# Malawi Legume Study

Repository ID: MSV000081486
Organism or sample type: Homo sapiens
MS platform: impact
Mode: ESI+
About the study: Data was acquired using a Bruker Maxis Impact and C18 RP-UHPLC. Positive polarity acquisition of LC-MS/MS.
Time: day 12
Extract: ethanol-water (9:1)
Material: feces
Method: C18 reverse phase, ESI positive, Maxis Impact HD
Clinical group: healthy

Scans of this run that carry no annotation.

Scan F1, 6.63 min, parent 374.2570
> 10 %: 149.0098, 167.0210, 243.1415, 337.2019, 374.2559
≤ 10 %: 81.0724, 95.0868, 121.0338, 131.0009, 197.1186, 206.1199, 263.2289, 338.2092, 349.0064

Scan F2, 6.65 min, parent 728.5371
> 10 %: 243.1418, 337.2045, 374.2568, 374.7589, 377.2650, 378.2671, 551.3981, 551.8980
≤ 10 %: 149.0112, 206.1230, 319.1918, 375.2602, 552.3991

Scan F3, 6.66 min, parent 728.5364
> 10 %: 374.2567, 374.7586, 377.2643, 378.2682, 551.3955
≤ 10 %: 131.0010, 184.0727, 197.1169, 243.1427, 337.2038, 375.2641, 376.2488, 551.8964, 552.4107

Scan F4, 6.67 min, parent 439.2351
> 10 %: 319.1822, 337.2043, 338.2067, 339.2073, 355.2107, 356.2182, 393.2260, 439.2364
≤ 10 %: 172.9459, 195.1040, 261.1469, 276.1608, 385.2402, 394.2287

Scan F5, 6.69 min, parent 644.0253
> 10 %: 126.0886, 138.0441, 248.8863, 288.9111, 294.0482, 377.2726, 456.7522, 477.2220, 487.0538, 522.8334, 571.2009, 591.3741, 621.9589, 623.1691

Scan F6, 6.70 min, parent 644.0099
> 10 %: 413.0956, 644.0076
≤ 10 %: 150.0767, 173.0164, 188.1504, 307.0025, 366.1317, 451.7781, 526.2762, 602.0197, 605.9504, 622.0286, 637.9797, 642.3219

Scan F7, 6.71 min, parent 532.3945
> 10 %: 104.1068, 302.1560, 325.3920, 337.2058, 393.2233, 413.0416, 467.7283, 532.3878
≤ 10 %: 103.0765, 227.1857, 305.2116, 472.2870, 495.5540, 530.3011

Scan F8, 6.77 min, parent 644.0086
> 10 %: 335.1890, 644.0126
≤ 10 %: 138.0931, 273.1109, 274.0863, 305.2548, 320.1360, 331.2106, 369.1755, 395.1390, 476.1923, 497.1962, 503.0822, 556.9766

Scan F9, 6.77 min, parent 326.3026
> 10 %: 249.2038, 309.2817, 326.3013
≤ 10 %: 91.0528, 97.0655, 109.1043, 139.1108, 157.0967, 251.2392, 251.9041, 259.0904, 310.1779, 310.3022, 324.1937

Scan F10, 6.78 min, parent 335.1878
> 10 %: 95.0205, 155.0010, 164.9933, 169.0306, 171.1168, 172.9529, 190.9999, 225.0258, 264.8557, 265.0699, 279.0789, 286.1570, 333.1445, 335.1856

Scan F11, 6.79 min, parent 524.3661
> 10 %: 184.0706, 341.3040, 522.3536, 524.3694
≤ 10 %: 104.1076, 124.9957, 155.0085, 166.0638, 184.0420, 185.0835, 258.1071, 421.2695, 465.1613, 507.3653

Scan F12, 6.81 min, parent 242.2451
> 10 %: 82.9491, 85.1014, 179.9528

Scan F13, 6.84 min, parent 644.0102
> 10 %: 173.0831, 586.7684, 644.0145
≤ 10 %: 169.0961, 226.9076, 230.1069, 309.2485, 325.0245, 372.8898, 417.1437, 471.3670, 472.5222, 533.1639, 570.8243

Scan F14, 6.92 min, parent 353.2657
> 10 %: 101.0921, 331.3027, 337.1245, 353.2631
≤ 10 %: 158.9717, 159.1193, 168.9379, 175.1432, 182.1216, 266.0640, 301.1867, 313.2848, 318.1080, 332.2972

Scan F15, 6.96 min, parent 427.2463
> 10 %: 312.1428, 404.0284, 427.2456
≤ 10 %: 109.0309, 165.0951, 173.9530, 216.9245, 220.9309, 311.1741, 315.1067, 319.6660, 336.3214, 373.2180, 401.0337

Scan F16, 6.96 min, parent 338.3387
> 10 %: 100.0787, 113.0837, 123.1147, 125.1339, 135.1183, 157.1382, 184.8927, 284.1484, 303.9639, 311.1562, 312.0702, 325.9633, 332.1454, 338.3410

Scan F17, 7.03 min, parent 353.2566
> 10 %: 79.0568, 131.0933, 141.8551, 209.2247, 218.9056, 265.2527, 272.1866, 285.9623, 300.9843, 316.8960, 331.2919, 332.3004, 334.1695, 338.3444

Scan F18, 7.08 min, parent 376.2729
> 10 %: 223.0470, 244.1496, 339.2209, 376.2718
≤ 10 %: 81.0735, 84.0922, 112.0283, 121.0061, 279.1935, 339.2915, 343.1915, 355.2579, 357.2344, 374.2975

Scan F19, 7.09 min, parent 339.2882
> 10 %: 83.0901, 337.1034, 339.2850
≤ 10 %: 95.0873, 113.0915, 131.0001, 135.1211, 173.0962, 242.8560, 250.0773, 282.2710, 295.1719, 337.0530, 337.2388

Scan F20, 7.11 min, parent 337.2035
> 10 %: 83.0789, 111.0788, 122.1256, 130.9959, 139.1086, 182.0722, 189.0042, 198.9951, 211.0279, 243.1168, 319.2717, 333.1453, 335.1338, 337.2023

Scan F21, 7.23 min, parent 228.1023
> 10 %: 164.1178, 182.1281, 228.1019
≤ 10 %: 105.0322, 109.0750, 123.0903, 136.0818, 154.0947, 155.0858, 160.0041, 171.0893, 177.9546, 183.1268, 196.0268

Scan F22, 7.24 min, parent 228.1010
> 10 %: 154.0979, 164.1171, 182.1276, 228.1014
≤ 10 %: 108.0580, 117.9049, 136.0860, 165.1207, 170.0719, 183.1219, 188.2094, 198.1056, 214.0888, 225.9697

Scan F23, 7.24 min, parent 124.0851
> 10 %: 124.0857
≤ 10 %: 102.9719

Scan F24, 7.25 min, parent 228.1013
> 10 %: 164.1184, 182.1266, 228.1010
≤ 10 %: 90.9785, 108.0514, 136.0866, 137.0892, 154.0962, 165.1189, 170.0727, 183.1292, 198.1054, 200.0715, 214.0837

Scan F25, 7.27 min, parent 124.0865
> 10 %: 123.0932, 124.0848
≤ 10 %: 123.9621, 124.2053

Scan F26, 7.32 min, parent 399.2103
> 10 %: 115.9638, 117.9578, 199.0802, 351.9693, 358.9846, 367.0045, 377.9747, 378.0023, 379.0279, 386.9938, 399.2109
≤ 10 %: 184.9848, 281.1554, 365.9979

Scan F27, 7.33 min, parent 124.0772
> 10 %: 97.0504, 107.0597

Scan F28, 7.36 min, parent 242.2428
> 10 %: 80.9493, 128.9631, 145.9918, 185.1315, 193.0497, 221.0762

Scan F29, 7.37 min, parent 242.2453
> 10 %: 85.1031, 95.0879, 116.9739, 169.9148, 201.1260, 205.1183, 207.1418, 226.1683, 231.0104

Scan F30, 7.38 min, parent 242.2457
> 10 %: 81.0698, 85.1042, 99.1167, 112.0724, 189.0069, 197.1448, 200.1980, 242.2451

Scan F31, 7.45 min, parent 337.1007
> 10 %: 337.1030
≤ 10 %: 85.1009, 109.0539, 146.9737, 151.0959, 151.1129, 257.2457, 294.7287, 318.2654, 319.2928, 331.1717, 331.2056, 335.2201, 335.2528

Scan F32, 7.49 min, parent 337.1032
> 10 %: 313.2070, 337.1049
≤ 10 %: 173.0261, 182.0955, 193.1588, 261.1370, 302.1813, 303.3165, 331.1573, 331.2135, 332.2143, 335.1925, 335.2219, 335.3041

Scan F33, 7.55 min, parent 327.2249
> 10 %: 97.0652, 155.1067, 192.1872, 195.1671, 327.2245
≤ 10 %: 107.0861, 121.1013, 154.1315, 173.1223, 248.2390, 263.2380, 266.1845, 267.2662, 279.8962

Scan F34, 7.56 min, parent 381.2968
> 10 %: 357.1912, 381.2956
≤ 10 %: 189.0049, 190.9986, 209.0795, 269.0998, 337.1643, 338.3380, 339.1775, 339.2134, 341.1790, 358.1999, 359.1884, 379.2818

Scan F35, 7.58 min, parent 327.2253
> 10 %: 248.2484, 327.2263
≤ 10 %: 84.0891, 125.1299, 139.1117, 141.1260, 154.1696, 160.9135, 163.0377, 164.1529, 185.0932, 266.1321, 309.0667, 325.3225

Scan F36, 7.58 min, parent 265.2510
> 10 %: 125.1327, 135.1173, 247.2415, 265.2510
≤ 10 %: 86.0972, 97.1013, 99.0809, 111.0785, 119.0901, 127.1091, 149.1303, 176.0807, 184.8745, 220.9057

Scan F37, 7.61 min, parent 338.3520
> 10 %: 95.0860, 97.1018, 109.1005, 140.0698, 142.9840, 181.0606, 200.1995, 213.0477, 214.8645, 221.2300, 280.1587, 282.0975, 296.1100, 296.9861

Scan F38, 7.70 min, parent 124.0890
> 10 %: 84.0490, 124.0863
≤ 10 %: 107.0641, 115.9650

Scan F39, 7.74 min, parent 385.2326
> 10 %: 109.0857, 304.3026, 367.3138, 383.2491, 383.2779, 385.2308
≤ 10 %: 115.9642, 208.0235, 214.1479, 219.0358, 225.9107, 287.1201, 362.7404

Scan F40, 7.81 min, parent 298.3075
> 10 %: 184.8836, 252.8758, 298.3063
≤ 10 %: 90.9487, 99.1180, 109.1021, 132.0509, 180.1884, 205.1582, 210.8837, 240.2466, 244.1749, 256.2630, 282.2806

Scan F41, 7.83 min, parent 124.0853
> 10 %: 124.0863
≤ 10 %: 83.0616, 108.0633, 115.9674, 116.9737

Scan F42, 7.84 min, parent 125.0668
> 10 %: 102.9545, 115.9573, 116.9725

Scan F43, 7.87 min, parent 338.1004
> 10 %: 103.9900, 150.9273, 180.1802, 201.9361, 220.8234, 270.9749, 298.1850, 308.9008, 310.7897, 321.2776, 331.2109, 338.1032

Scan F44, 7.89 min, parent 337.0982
> 10 %: 337.0999
≤ 10 %: 135.0099, 159.1487, 219.0667, 242.8414, 269.8802, 290.2478, 296.1565, 309.8757, 326.7901

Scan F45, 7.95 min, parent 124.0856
> 10 %: 123.0913, 124.0863
≤ 10 %: 124.0598

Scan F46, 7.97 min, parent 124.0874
> 10 %: 123.0912, 124.0858
≤ 10 %: 123.0581, 123.1134

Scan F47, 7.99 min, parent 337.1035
> 10 %: 337.1000
≤ 10 %: 123.0408, 140.9707, 180.0599, 189.0030, 197.0715, 212.8920, 252.8728, 270.8659, 326.9108, 335.2116, 335.3836

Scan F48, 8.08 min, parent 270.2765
> 10 %: 135.1213, 270.2801
≤ 10 %: 98.0995, 149.0743, 180.9668, 211.1218, 226.1340, 254.2477

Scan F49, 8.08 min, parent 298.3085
> 10 %: 184.8879, 279.2252, 298.3055
≤ 10 %: 117.9633, 133.1001, 170.9923, 182.8970, 250.2208, 252.8814, 257.2457, 263.2410, 282.2755

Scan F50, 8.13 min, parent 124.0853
> 10 %: 123.0917, 124.0875
≤ 10 %: 123.0753, 124.0388

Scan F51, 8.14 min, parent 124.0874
> 10 %: 115.9656, 124.0861

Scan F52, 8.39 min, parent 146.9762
> 10 %: 123.9630, 146.9794
≤ 10 %: 121.0749, 122.9688, 124.9671

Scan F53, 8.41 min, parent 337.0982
> 10 %: 80.9497, 97.0670, 98.0676, 100.0758, 123.0797, 123.1140, 151.1495, 212.0600, 233.2233, 250.8826, 301.2757, 333.0930, 335.1561, 335.2133

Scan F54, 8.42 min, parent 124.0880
> 10 %: 124.0864
≤ 10 %: 83.0613, 115.9717, 116.9711

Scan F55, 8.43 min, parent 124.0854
> 10 %: 124.0856
≤ 10 %: 116.9604

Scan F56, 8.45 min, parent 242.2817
> 10 %: 85.1021, 242.2813
≤ 10 %: 185.8834, 212.0809, 239.0024, 239.8473

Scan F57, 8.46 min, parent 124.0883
> 10 %: 124.0872
≤ 10 %: 79.0580, 82.0663, 83.0583, 84.0585, 116.9724

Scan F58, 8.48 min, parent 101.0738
> 10 %: 89.0032, 101.0721

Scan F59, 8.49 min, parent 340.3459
> 10 %: 88.0730, 99.1181, 123.1146, 185.8868, 212.2065, 259.9936, 268.2597, 272.9839, 280.9855, 284.2756, 290.9842, 324.2946, 338.1005, 338.3451

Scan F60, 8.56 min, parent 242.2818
> 10 %: 184.8879, 242.2807
≤ 10 %: 85.1034, 99.1188, 132.9566, 136.9893, 156.0787, 199.0909, 201.0752, 215.8871, 224.0911, 228.1703
